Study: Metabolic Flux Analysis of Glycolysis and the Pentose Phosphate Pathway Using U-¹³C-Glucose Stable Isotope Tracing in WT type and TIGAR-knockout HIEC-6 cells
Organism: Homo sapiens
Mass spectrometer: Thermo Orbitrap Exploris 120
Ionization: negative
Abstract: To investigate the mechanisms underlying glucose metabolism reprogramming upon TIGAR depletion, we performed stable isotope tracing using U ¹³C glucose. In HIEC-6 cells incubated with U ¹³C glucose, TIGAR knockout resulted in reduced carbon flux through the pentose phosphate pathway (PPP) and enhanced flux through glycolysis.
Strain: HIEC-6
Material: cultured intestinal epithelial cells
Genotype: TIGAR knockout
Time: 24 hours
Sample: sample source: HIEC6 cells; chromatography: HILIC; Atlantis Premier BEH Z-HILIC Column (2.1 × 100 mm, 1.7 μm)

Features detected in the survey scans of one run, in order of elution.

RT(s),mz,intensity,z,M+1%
369,276.8205,1.6e6,-,-
369,292.8367,1.6e6,1,16
369,599.1118,6.4e5,1,13
369,278.8096,6.1e5,-,-
369,314.7846,5.3e5,1,22
369,372.8084,4.5e5,1,32
369,376.7457,3.1e5,1,27
369,374.7974,2.6e5,1,35
369,297.8289,2.4e5,-,-
369,218.8519,1.6e6,1,7
369,199.8510,1.4e6,-,-
369,594.0951,4.2e5,1,15
369,274.8260,2.1e5,-,-
370,114.9341,7.9e5,-,-
370,215.8595,3.7e5,-,-
370,135.8948,8.8e5,-,-
370,190.9860,2.3e5,-,-
370,593.0917,2.1e5,-,-
370,176.8952,8.5e5,-,-
370,191.9838,5.3e5,-,-
370,96.9695,8.6e5,-,-
371,96.9696,9.8e5,-,-
371,192.9114,1.2e6,-,-
371,176.8953,9.7e5,-,-
371,141.0169,8.8e5,-,-
371,196.9026,5.3e5,-,-
371,213.9083,2.8e5,-,-
371,274.8799,2.3e5,-,-
371,236.9712,1.2e6,-,-
372,117.9287,1.8e6,-,-
372,141.0169,8.2e5,1,5
372,114.9341,7.4e5,-,-
372,191.9838,5.3e5,-,-
373,118.9269,4.1e5,-,-
373,192.9114,1.0e6,-,-
373,485.1988,6.1e5,-,-
374,314.7846,2.2e5,1,23
374,134.0472,1.9e6,-,-
374,287.9210,2.8e5,-,-
374,660.8834,2.6e5,1,32
